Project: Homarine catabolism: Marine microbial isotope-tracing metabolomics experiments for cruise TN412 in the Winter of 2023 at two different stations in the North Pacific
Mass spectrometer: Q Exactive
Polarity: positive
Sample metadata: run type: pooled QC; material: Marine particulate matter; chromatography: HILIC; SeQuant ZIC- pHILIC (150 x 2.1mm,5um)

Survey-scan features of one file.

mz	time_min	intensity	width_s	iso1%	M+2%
144.928	17.70	6.7e4	152	-	-
112.087	17.80	2.8e4	79	-	-
296.926	17.86	8.9e4	96	-	-
340.916	17.86	3.8e4	40	-	-
112.051	17.88	3.1e4	36	-	-
142.006	17.88	2.5e4	8	-	-
282.030	17.96	7.1e4	48	-	-
158.165	17.97	2.6e4	9	-	-
90.092	17.99	1.2e5	187	-	-
269.035	17.99	1.1e5	242	-	-
226.180	17.99	2.6e4	101	-	-
120.024	18.00	2.3e5	6	-	-
256.264	18.00	1.5e5	364	-	-
150.027	18.00	3.3e4	49	-	-
255.019	18.00	2.4e4	35	-	-
375.938	18.02	2.8e4	42	-	-
142.006	18.02	2.6e4	7	-	-
123.041	18.10	2.4e5	33	-	-
77.039	18.10	4.1e4	26	-	-
120.972	18.11	3.6e4	122	-	-
362.898	18.13	3.7e4	91	-	-
339.264	18.14	3.5e4	20	-	-
170.068	18.14	3.1e4	22	-	-
383.400	18.16	3.3e4	31	-	-
234.918	18.18	1.6e5	4	-	-
87.092	18.18	9.0e4	4	-	-
270.885	18.18	6.7e4	4	-	-
484.896	18.18	5.3e4	4	-	-
60.045	18.19	1.5e5	323	-	-
137.082	18.22	3.1e4	105	-	-
256.984	18.36	3.9e4	83	-	-
98.072	18.46	2.4e5	9	-	-
142.005	18.51	2.5e4	8	-	-
207.018	18.52	4.9e4	50	-	-
120.056	18.52	2.8e4	16	-	-
112.062	18.54	8.1e4	17	-	-
297.960	18.55	8.3e4	104	-	-
137.984	18.55	5.7e4	13	-	-
374.904	18.55	3.5e4	142	-	-
124.041	18.55	3.4e4	23	-	-
95.050	18.57	2.1e5	49	-	-
214.984	18.57	3.3e4	35	-	-
406.888	18.57	2.5e4	8	-	-
147.113	18.60	9.5e4	20	-	-
77.039	18.60	5.0e4	18	-	-
164.971	18.60	4.8e4	54	-	-
165.991	18.60	2.3e4	38	-	-
115.964	18.62	4.5e4	35	-	-
260.944	18.62	2.6e4	45	-	-
193.002	18.63	5.6e4	65	-	-
300.923	18.63	2.8e4	50	-	-
123.041	18.65	2.3e5	28	-	-
194.997	18.65	3.5e4	42	-	-
84.081	18.65	3.5e4	26	-	-
136.950	18.66	4.8e4	117	-	-
130.086	18.68	7.1e4	31	-	-
278.928	18.68	4.3e4	68	-	-
324.077	18.68	3.3e4	33	-	-
274.994	18.68	2.5e4	78	-	-
123.041	18.69	2.2e5	4	-	-
156.991	18.69	5.1e4	55	-	-
200.968	18.69	4.2e4	49	-	-
141.983	18.69	3.7e4	32	-	-
279.159	18.71	4.7e4	357	-	-
180.982	18.71	3.2e4	41	-	-
210.930	18.71	2.7e4	51	-	-
188.948	18.71	2.5e4	33	-	-
206.943	18.73	3.9e4	102	-	-
230.916	18.74	4.3e4	33	-	-
77.039	18.74	4.3e4	12	-	-
89.108	18.74	2.5e4	131	-	-
139.988	18.76	8.1e4	66	-	-
186.953	18.76	5.8e4	50	-	-
208.935	18.77	6.4e4	49	-	-
142.006	18.77	2.8e4	8	-	-
280.984	18.77	2.7e4	75	-	-
209.013	18.77	2.5e4	28	-	-
137.984	18.84	6.3e4	29	-	-
116.002	18.84	5.0e4	172	-	-
274.944	18.87	5.1e4	93	-	-
142.006	18.87	2.8e4	6	-	-
178.986	18.88	7.8e4	62	-	-
142.006	18.99	3.4e4	9	-	-
92.037	19.01	2.3e5	123	-	-
95.050	19.04	2.2e5	14	-	-
93.070	19.04	5.2e4	201	-	-
93.022	19.07	1.2e5	350	-	-
382.888	19.07	3.6e4	13	-	-
345.884	19.10	6.4e4	15	-	-
325.897	19.10	5.1e4	14	-	-
495.849	19.10	3.6e4	19	-	-
340.928	19.10	3.0e4	10	-	-
278.862	19.10	3.0e4	15	-	-
124.087	19.12	1.0e5	9	-	-
367.865	19.12	5.6e4	16	-	-
328.834	19.12	3.9e4	18	-	-
164.136	19.12	3.0e4	38	-	-
325.885	19.12	2.9e4	15	-	-
500.804	19.12	2.4e4	21	-	-
316.928	19.13	9.1e4	14	-	-
299.901	19.13	8.1e4	14	-	-
360.906	19.13	6.6e4	16	-	-
341.862	19.13	5.2e4	15	-	-
556.827	19.13	3.8e4	12	-	-
497.832	19.13	3.5e4	8	-	-
300.844	19.13	3.1e4	15	-	-
502.787	19.13	2.8e4	11	-	-
363.843	19.13	2.6e4	15	-	-
274.959	19.15	2.0e5	13	-	-
306.852	19.15	1.3e5	17	-	-
90.092	19.15	1.2e5	133	-	-
514.859	19.15	1.2e5	8	-	-
279.915	19.15	1.2e5	14	-	-
326.839	19.15	5.1e4	16	-	-
304.857	19.15	4.6e4	13	-	-
546.751	19.15	4.4e4	9	-	-
566.738	19.15	2.9e4	11	-	-
519.814	19.17	1.1e5	10	-	-
321.883	19.17	7.4e4	15	-	-
524.770	19.17	6.9e4	10	-	-
319.880	19.17	4.8e4	10	-	-
561.782	19.17	4.3e4	9	-	-
362.910	19.17	4.2e4	10	-	-
366.831	19.17	3.5e4	15	-	-
442.867	19.17	3.0e4	17	-	-
399.861	19.17	2.5e4	18	-	-
394.905	19.20	3.8e4	14	-	-
75.056	19.21	1.7e5	65	-	-
124.087	19.23	1.0e5	7	-	-
367.094	19.35	2.0e5	16	7	-
95.050	19.37	2.3e5	14	-	-
124.087	19.37	1.1e5	10	-	-
60.058	19.42	2.4e4	36	-	-
168.946	19.43	4.3e4	74	-	-
142.006	19.43	3.5e4	24	-	-
273.960	19.48	4.6e4	151	-	-
268.893	19.48	3.2e4	87	-	-
257.968	19.51	3.7e4	122	-	-
340.916	19.51	3.4e4	111	-	-
176.116	19.54	7.6e4	26	-	-
234.918	19.54	3.1e4	32	-	-
124.087	19.56	9.4e4	26	-	-
282.030	19.59	2.8e4	36	-	-
62.061	19.64	2.3e5	98	-	-
62.982	19.64	1.3e5	124	-	-
164.921	19.67	6.2e4	65	-	-
77.039	19.68	5.8e4	60	-	-
280.895	19.68	2.5e4	55	-	-
294.952	19.70	4.0e4	87	-	-
274.944	19.72	5.5e4	275	-	-
123.041	19.73	2.2e5	77	-	-
337.899	19.73	1.3e5	13	-	-
342.854	19.76	5.2e4	12	-	-
364.836	19.76	2.6e4	12	-	-
275.940	19.78	3.6e4	84	-	-
354.926	19.78	3.1e4	10	-	-
280.984	19.88	2.7e4	71	-	-
77.039	19.92	5.6e4	27	-	-
102.092	19.94	1.7e5	194	-	-
96.958	19.94	9.0e4	56	-	-
107.071	19.94	3.8e4	161	-	-
116.002	19.95	5.0e4	98	-	-
124.087	19.97	9.5e4	21	-	-
374.904	19.99	2.9e4	33	-	-
222.946	19.99	2.3e4	28	-	-
144.928	20.00	6.6e4	109	-	-
123.041	20.05	2.2e5	8	-	-
219.983	20.14	9.1e4	276	-	-
221.017	20.14	6.9e4	219	-	-
142.006	20.14	4.9e4	44	-	-
77.039	20.27	4.2e4	4	-	-
124.087	20.38	9.4e4	7	-	-
214.984	20.43	3.1e4	103	-	-
124.041	20.49	3.4e4	31	-	-
124.087	20.58	9.5e4	11	-	-
111.067	20.60	4.8e4	177	-	-
106.087	20.62	4.4e4	178	-	-
123.041	20.66	2.2e5	9	-	-
124.087	20.76	8.3e4	24	-	-
115.964	20.79	4.4e4	26	-	-
177.055	20.80	5.1e4	475	-	-
142.006	20.87	4.2e4	33	-	-
90.092	20.91	1.3e5	75	-	-
139.988	20.91	8.0e4	162	-	-
200.968	20.91	3.6e4	169	-	-
92.037	20.95	1.8e5	140	-	-
142.006	21.04	4.0e4	10	-	-
193.002	21.07	5.9e4	123	-	-
209.013	21.10	2.3e4	10	-	-
156.991	21.15	5.1e4	109	-	-
164.971	21.15	4.8e4	120	-	-
77.039	21.20	6.3e4	74	-	-
142.006	21.20	4.1e4	11	-	-
230.916	21.24	2.8e4	80	-	-
75.056	21.26	2.0e5	105	-	-
223.096	21.26	4.7e4	205	-	-
180.982	21.29	3.1e4	93	-	-
234.134	21.31	2.4e4	44	-	-
124.087	21.32	1.0e5	23	-	-
137.984	21.32	4.9e4	57	-	-
